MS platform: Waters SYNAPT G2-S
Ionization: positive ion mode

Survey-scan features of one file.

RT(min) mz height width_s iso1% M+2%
2.64 245.150 3.1e3 20 - -
2.64 193.122 1.9e3 25 - -
2.64 197.116 1.9e3 25 - -
2.72 235.169 3.4e4 12 - -
2.72 374.084 1.3e4 15 - -
2.72 330.227 1.0e4 25 19 -
2.72 429.211 8.2e3 28 - -
2.72 237.073 5.2e3 15 - -
2.72 217.159 4.0e3 15 - -
2.72 365.120 3.7e3 20 - -
2.72 191.106 3.5e3 52 - -
2.72 387.126 2.5e3 15 - -
2.72 209.128 2.3e3 20 - -
2.72 173.096 1.9e3 20 - -
2.72 207.138 1.9e3 28 - -
2.72 413.178 1.9e3 20 - -
2.78 451.193 1.5e4 12 22 -
2.78 177.127 8.9e3 12 - -
2.78 199.021 7.3e3 17 - -
2.78 176.071 5.2e3 20 - -
2.78 105.034 4.3e3 20 - -
2.78 206.079 3.2e3 28 - -
2.84 121.028 1.0e4 37 - -
2.84 249.110 8.9e3 15 - -
2.84 191.070 4.1e3 20 - -
2.84 249.074 3.7e3 33 - -
2.84 167.070 3.5e3 24 - -
2.84 239.125 3.3e3 15 - -
2.84 307.115 2.9e3 15 - -
2.84 421.146 2.0e3 25 - -
2.92 257.150 6.8e4 13 - -
2.92 279.131 6.3e4 17 - -
2.92 344.207 3.2e4 17 17 -
2.92 137.060 1.2e4 17 - -
2.92 397.110 9.5e3 25 - -
2.92 130.050 9.5e3 17 - -
2.92 240.123 9.3e3 15 - -
2.92 221.079 7.9e3 17 - -
2.92 383.131 5.8e3 45 - -
2.92 427.192 5.2e3 17 - -
2.92 266.103 5.2e3 20 - -
2.92 109.065 4.2e3 24 - -
2.92 129.066 4.2e3 17 - -
2.92 235.095 2.8e3 17 - -
2.92 305.185 1.7e3 20 - -
2.98 399.126 2.8e4 17 - -
2.98 164.071 1.4e4 28 - -
2.98 223.094 1.1e4 17 - -
2.98 321.150 9.1e3 17 - -
2.98 666.746 5.6e3 12 - -
2.98 227.126 5.2e3 21 - -
2.98 359.131 3.3e3 17 - -
2.98 425.140 3.3e3 21 - -
2.98 137.096 1.9e3 69 - -
2.98 230.079 1.9e3 32 - -
3.06 463.156 7.8e3 33 23 -
3.06 151.076 5.7e3 16 - -
3.06 316.211 5.6e3 16 - -
3.06 120.081 3.5e3 20 - -
3.06 229.120 2.7e3 40 - -
3.06 247.133 2.4e3 32 - -
3.06 311.183 2.4e3 16 - -
3.06 469.167 1.7e3 16 - -
3.06 287.126 1.7e3 21 - -
3.11 123.081 2.7e3 23 - -
3.11 203.070 2.4e3 40 - -
3.19 291.131 1.4e4 12 15 -
3.19 269.150 7.7e3 12 - -
3.19 191.070 5.6e3 23 - -
3.19 107.049 4.9e3 15 - -
3.19 449.177 3.6e3 28 - -
3.19 179.070 2.5e3 20 - -
3.19 153.055 2.4e3 33 - -
3.19 177.091 2.1e3 15 - -
3.25 346.222 5.5e3 20 17 -
3.25 300.087 2.8e3 20 - -
3.25 188.071 2.4e3 28 - -
3.25 309.130 2.2e3 25 - -
3.25 130.066 1.8e3 20 - -
3.31 272.186 5.3e4 12 - -
3.31 330.228 2.0e4 20 23 -
3.31 345.152 1.7e4 20 - -
3.31 267.122 9.9e3 12 - -
3.31 213.112 5.9e3 33 - -
3.31 287.146 3.3e3 28 - -
3.31 387.161 2.5e3 15 - -
3.31 273.167 2.4e3 15 - -
3.31 473.198 2.3e3 28 - -
3.31 231.101 2.1e3 20 - -
3.39 385.146 1.5e4 16 16 -
3.39 284.185 1.1e4 16 18 -
3.39 396.167 3.9e3 23 - -
3.39 209.115 2.7e3 28 - -
3.39 269.136 2.7e3 16 - -
3.39 235.131 2.2e3 25 - -
3.39 229.140 1.8e3 23 - -
3.45 221.078 1.3e4 16 - -
3.45 181.086 1.2e4 32 - -
3.45 135.080 7.6e3 21 - -
3.45 429.185 2.9e3 12 - -
